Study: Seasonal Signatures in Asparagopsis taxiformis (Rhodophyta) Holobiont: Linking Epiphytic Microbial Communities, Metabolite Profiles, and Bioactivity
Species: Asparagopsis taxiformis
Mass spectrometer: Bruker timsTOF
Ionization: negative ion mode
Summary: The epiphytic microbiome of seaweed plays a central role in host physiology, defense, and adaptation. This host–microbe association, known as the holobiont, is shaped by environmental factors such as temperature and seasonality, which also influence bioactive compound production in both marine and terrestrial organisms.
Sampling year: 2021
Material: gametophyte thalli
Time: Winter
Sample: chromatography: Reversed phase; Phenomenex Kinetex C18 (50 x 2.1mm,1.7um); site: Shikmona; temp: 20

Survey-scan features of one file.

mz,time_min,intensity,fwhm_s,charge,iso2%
575.4344,9.67,8.3e3,13,-,-
295.2647,9.70,1.2e5,13,1,-
791.4985,9.70,1.0e5,7,1,15
841.5127,9.70,2.0e4,7,1,-
624.4666,9.70,9.5e3,7,1,-
573.4196,9.70,8.8e3,13,-,-
339.3273,9.70,6.7e3,13,1,-
857.5056,9.70,4.9e3,11,1,-
686.3085,9.73,2.3e5,17,1,6
700.3242,9.73,1.4e5,17,1,6
640.3033,9.73,1.9e4,17,1,-
719.5128,9.73,9.3e3,15,1,28
523.3989,9.73,8.6e3,11,1,-
651.4472,9.73,7.9e3,9,1,-
223.0287,9.73,7.9e3,9,-,-
600.4666,9.73,7.5e3,7,-,-
680.3175,9.73,6.3e3,19,1,-
369.3011,9.76,1.1e6,9,1,4
516.2883,9.76,2.2e4,17,1,-
561.4195,9.76,1.1e4,9,1,16
476.2757,9.76,8.9e3,17,1,-
676.2783,9.76,8.9e3,20,-,-
699.5963,9.76,8.9e3,7,-,-
496.2820,9.76,8.5e3,17,1,-
556.3008,9.76,6.5e3,17,1,-
405.0366,9.76,6.0e3,17,-,-
391.0212,9.76,6.0e3,17,-,-
527.3952,9.79,8.5e3,7,-,-
867.5298,9.79,5.5e3,7,-,-
332.2967,9.79,5.3e3,19,1,-
493.3889,9.79,5.2e3,7,-,-
658.2772,9.82,4.2e4,11,1,5
479.3741,9.82,2.8e4,21,1,7
672.2927,9.82,2.8e4,11,1,-
779.4976,9.82,1.2e4,7,-,-
616.4613,9.82,6.8e3,7,-,-
488.2571,9.82,5.6e3,11,-,-
612.2713,9.82,5.4e3,11,-,-
575.4348,9.89,3.2e4,9,1,14
924.5736,9.89,9.0e3,7,-,-
417.3232,9.89,8.8e3,15,1,-
284.1322,9.89,6.2e3,7,-,-
283.8965,9.89,5.9e3,7,-,-
284.1951,9.89,5.6e3,7,-,-
585.3607,9.89,5.6e3,9,-,-
283.2643,9.92,1.0e7,7,1,2
613.5595,9.92,1.9e5,9,1,13
757.6559,9.92,3.0e4,7,1,22
567.5356,9.92,2.0e4,7,1,-
283.7689,9.92,1.6e4,7,-,-
236.9160,9.92,1.4e4,17,-,-
925.8433,9.92,1.2e4,9,1,34
589.4685,9.92,1.2e4,7,1,22
283.7587,9.92,1.1e4,7,-,-
283.5552,9.92,1.0e4,7,-,-
283.6212,9.92,9.0e3,7,-,-
441.2628,9.92,8.7e3,43,-,-
283.6533,9.92,8.5e3,7,-,-
365.2653,9.92,7.3e3,55,-,-
283.9816,9.92,6.5e3,9,-,-
283.8742,9.92,6.4e3,7,-,-
283.9397,9.92,6.4e3,9,-,-
351.2520,9.92,6.0e3,9,-,-
283.9619,9.92,5.6e3,7,-,-
379.2520,9.92,4.7e3,7,-,-
284.4105,9.92,4.6e3,7,-,-
341.2229,9.92,4.6e3,7,-,-
383.3529,9.95,5.1e4,9,1,-
641.4417,9.95,9.1e3,6,-,-
383.3164,9.98,1.7e4,9,1,-
536.1569,9.98,6.1e3,9,-,-
443.3381,9.98,5.1e3,6,-,-
793.5135,10.01,1.6e5,8,1,17
309.2802,10.04,9.7e4,9,1,-
777.4794,10.04,1.7e4,6,1,-
527.3956,10.04,9.0e3,9,1,-
763.4631,10.04,8.7e3,8,1,-
819.5297,10.04,8.4e3,6,1,-
827.4948,10.07,1.3e5,8,1,16
813.4797,10.07,6.2e4,8,1,17
803.4503,10.07,2.7e4,9,1,39
768.4781,10.07,5.6e3,8,-,-
897.5368,10.07,4.9e3,28,1,-
607.4216,10.10,6.3e3,8,-,-
367.3580,10.10,5.7e3,21,1,-
589.4525,10.10,5.3e3,11,1,-
507.4056,10.14,3.0e4,6,1,-
451.2932,10.14,1.5e4,115,1,-
493.3895,10.14,7.8e3,8,-,-
328.2859,10.14,5.4e3,11,-,-
831.5025,10.14,5.3e3,8,-,-
561.4416,10.14,5.1e3,71,-,-
313.0792,10.14,4.6e3,8,-,-
720.2948,10.17,8.2e3,8,1,-
564.4042,10.17,5.2e3,13,1,37
405.2860,10.23,9.6e3,71,-,-
377.2950,10.23,6.6e3,79,-,-
395.3895,10.23,5.3e3,26,1,-
311.2956,10.26,1.7e5,9,-,-
389.3093,10.29,2.6e5,79,1,-
